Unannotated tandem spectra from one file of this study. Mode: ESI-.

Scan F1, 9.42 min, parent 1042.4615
90.049 0.062, 96.969 0.247, 198.918 0.246, 216.928 0.422, 281.249 1.000, 351.413 0.071, 726.547 0.468, 846.517 0.440

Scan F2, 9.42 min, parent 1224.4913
90.074 0.088, 96.970 0.198, 192.801 0.082, 198.918 0.568, 203.020 0.085, 216.928 1.000, 217.178 0.084, 226.976 0.084, 253.005 0.092, 266.791 0.090, 1138.209 0.117, 1220.190 0.110

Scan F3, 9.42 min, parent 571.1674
473.190 1.000, 474.195 0.106, 491.203 0.046

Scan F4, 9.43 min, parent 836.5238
109.129 0.049, 305.249 1.000, 395.926 0.060, 738.545 0.264, 766.310 0.075

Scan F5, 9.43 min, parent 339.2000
60.810 0.018, 63.521 0.017, 100.738 0.019, 145.368 0.020, 156.321 0.020, 175.704 0.019, 339.200 1.000

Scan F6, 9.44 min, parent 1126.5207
77.958 0.089, 78.959 0.201, 96.970 0.421, 171.130 0.097, 198.918 0.439, 216.929 1.000, 219.156 0.120, 247.925 0.148, 275.732 0.115, 327.672 0.122, 488.829 0.141, 654.659 0.120, 786.274 0.119, 918.855 0.141

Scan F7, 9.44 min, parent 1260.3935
125.853 0.188, 216.928 0.325, 222.744 0.222, 228.074 0.248, 236.771 0.280, 273.224 0.229, 281.249 0.946, 300.867 0.442, 308.213 0.219, 318.877 0.926, 336.888 1.000, 582.033 0.229, 607.875 0.250, 615.572 0.202, 726.544 0.436, 992.857 0.273

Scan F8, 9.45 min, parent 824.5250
281.249 1.000, 282.253 0.031, 444.288 0.034, 462.300 0.082, 726.547 0.237

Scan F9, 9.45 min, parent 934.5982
78.959 0.345, 90.100 0.107, 96.970 1.000, 110.094 0.090, 162.861 0.090, 645.897 0.104

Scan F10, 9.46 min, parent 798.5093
78.959 0.065, 96.970 0.070, 253.218 0.674, 255.233 0.182, 281.249 1.000, 436.283 0.063, 464.318 0.036, 700.531 0.386

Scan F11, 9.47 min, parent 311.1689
81.021 0.005, 87.934 0.006, 183.012 0.026, 212.998 0.006, 292.982 0.006, 302.197 0.007, 311.169 1.000

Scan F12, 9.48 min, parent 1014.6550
72.968 0.078, 78.959 0.403, 96.970 1.000, 473.420 0.106, 542.321 0.082

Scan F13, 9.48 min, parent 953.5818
78.959 0.227, 86.016 0.033, 96.970 1.000, 176.936 0.040, 194.947 0.040, 289.921 0.033, 629.944 0.035, 743.609 0.079, 855.607 0.165

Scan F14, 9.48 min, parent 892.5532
84.077 0.038, 93.007 0.049, 134.965 0.049, 152.995 0.087, 241.013 0.079, 281.248 0.360, 283.264 0.068, 305.250 0.057, 309.280 0.111, 310.287 0.061, 331.266 0.083, 332.047 0.048, 333.280 1.000, 432.385 0.051, 586.845 0.052, 587.871 0.048, 794.571 0.338, 862.899 0.056

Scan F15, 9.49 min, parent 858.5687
78.959 0.252, 96.970 1.000, 233.074 0.031, 281.248 0.040, 491.803 0.034

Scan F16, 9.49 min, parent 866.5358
96.970 0.147, 173.808 0.105, 283.263 0.162, 305.249 1.000, 768.555 0.151, 772.584 0.116, 818.786 0.109

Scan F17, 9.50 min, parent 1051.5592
78.959 0.292, 96.970 1.000, 125.878 0.072, 138.175 0.068, 176.937 0.101, 426.211 0.070, 548.253 0.073, 608.626 0.086, 743.610 0.133, 855.603 0.322

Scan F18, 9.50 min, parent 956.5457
78.959 0.230, 96.970 1.000, 100.958 0.045, 176.936 0.210, 194.947 0.063, 725.471 0.052, 868.465 0.050, 921.432 0.042

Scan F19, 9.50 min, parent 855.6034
78.959 0.275, 96.970 1.000, 743.607 0.102

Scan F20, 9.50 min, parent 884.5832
78.959 0.344, 96.970 1.000

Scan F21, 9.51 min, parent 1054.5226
78.959 0.273, 96.970 1.000, 140.914 0.072, 176.937 0.273, 194.947 0.342, 278.285 0.063, 411.439 0.066, 504.567 0.065, 535.482 0.083, 845.538 0.075

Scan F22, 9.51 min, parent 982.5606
78.959 0.244, 96.970 1.000, 176.936 0.158, 194.947 0.106

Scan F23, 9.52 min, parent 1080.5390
78.959 0.275, 96.970 1.000, 176.936 0.239, 194.947 0.256, 884.580 0.201, 1073.414 0.030

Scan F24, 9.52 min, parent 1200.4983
84.044 0.048, 87.965 0.042, 96.970 0.411, 176.936 0.079, 198.918 0.737, 216.929 1.000, 314.908 0.061, 424.294 0.066, 523.262 0.052, 929.048 0.065

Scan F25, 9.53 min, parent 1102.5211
78.959 0.290, 96.970 0.539, 118.968 0.039, 121.982 0.039, 123.104 0.040, 138.110 0.043, 176.936 0.046, 198.918 0.783, 216.929 1.000, 911.690 0.046

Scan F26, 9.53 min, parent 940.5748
78.959 0.218, 95.886 0.109, 96.969 0.197, 136.985 0.119, 152.996 0.493, 225.049 0.128, 232.902 0.149, 253.217 0.205, 281.248 0.501, 337.312 1.000, 361.287 0.143, 401.804 0.137, 473.306 0.188, 588.142 0.138, 755.563 0.824, 842.597 0.257

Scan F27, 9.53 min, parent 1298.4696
96.970 0.212, 194.947 0.059, 198.918 0.486, 216.929 1.000, 314.906 0.264, 578.451 0.060, 1157.844 0.070

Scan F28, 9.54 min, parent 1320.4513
96.969 0.115, 144.060 0.082, 146.982 0.060, 198.918 0.121, 216.928 0.469, 300.867 0.878, 315.666 0.063, 318.877 1.000, 326.020 0.077, 336.887 0.857, 686.048 0.083

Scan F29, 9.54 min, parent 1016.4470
96.969 0.775, 336.943 0.796, 422.894 0.772, 444.901 0.827, 467.865 0.778, 700.518 0.928, 886.482 1.000, 921.451 0.878, 969.678 0.873

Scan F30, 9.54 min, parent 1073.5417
96.969 0.227, 124.017 0.194, 178.839 0.223, 198.918 0.308, 216.929 1.000, 522.697 0.224, 892.119 0.272, 892.869 0.248, 904.042 0.269, 955.385 0.291

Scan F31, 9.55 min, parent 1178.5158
96.970 1.000, 118.131 0.070, 176.936 0.326, 194.947 0.515, 305.005 0.086, 884.588 0.422

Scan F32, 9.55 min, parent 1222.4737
96.969 0.165, 110.856 0.079, 198.917 0.168, 216.929 0.436, 300.867 0.930, 318.878 1.000, 336.889 0.540, 336.922 0.078, 742.526 0.089, 884.848 0.103

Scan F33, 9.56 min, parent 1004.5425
78.959 0.331, 96.970 0.922, 181.054 0.060, 198.918 1.000, 216.929 0.875

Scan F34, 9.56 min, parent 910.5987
78.959 0.361, 91.325 0.045, 96.970 1.000

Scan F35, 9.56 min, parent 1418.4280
216.929 0.104, 299.822 0.087, 300.867 0.448, 318.878 0.616, 336.888 1.000, 546.760 0.122, 624.319 0.115, 699.261 0.102

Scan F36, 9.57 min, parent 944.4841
78.959 0.306, 90.009 0.178, 92.990 0.194, 96.969 0.379, 152.996 0.319, 241.012 0.221, 279.234 0.660, 281.248 0.387, 283.264 0.887, 307.264 1.000, 317.066 0.209, 361.311 0.797, 535.332 0.262, 726.551 0.828, 842.597 0.256, 846.503 0.312

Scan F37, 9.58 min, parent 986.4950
78.958 0.051, 87.008 0.038, 96.970 0.247, 162.139 0.033, 198.918 0.079, 283.265 0.292, 305.249 1.000, 379.927 0.035, 480.308 0.066, 497.364 0.044, 639.391 0.045, 641.333 0.041, 768.559 0.414, 888.522 0.177

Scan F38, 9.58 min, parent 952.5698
78.959 0.253, 93.967 0.045, 96.970 1.000, 97.091 0.034, 164.957 0.803, 328.070 0.042, 457.372 0.047, 512.188 0.044, 609.237 0.054, 905.265 0.057

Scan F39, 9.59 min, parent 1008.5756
78.959 0.332, 96.970 1.000, 101.902 0.031, 119.907 0.033, 176.936 0.157, 194.947 0.065, 607.964 0.035, 768.557 0.045, 930.756 0.036

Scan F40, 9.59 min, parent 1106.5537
78.959 0.385, 84.886 0.061, 96.970 1.000, 176.936 0.111, 194.029 0.056, 194.946 0.120, 203.243 0.065, 300.864 0.082, 305.248 0.264, 473.033 0.060, 839.019 0.088, 853.004 0.071, 910.593 0.147, 1085.263 0.070

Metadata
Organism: Homo sapiens
Acquired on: Thermo Q Exactive Orbitrap
Sample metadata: method: negative polarity, reversed-phase C18; extract: butanol-methanol (1:1); strain: LNCaP AI; material: LNCaP AI cells; chromatography: Reversed phase; Acquity CSH C18 (100 x 2.1mm, 1.7um)
Dataset: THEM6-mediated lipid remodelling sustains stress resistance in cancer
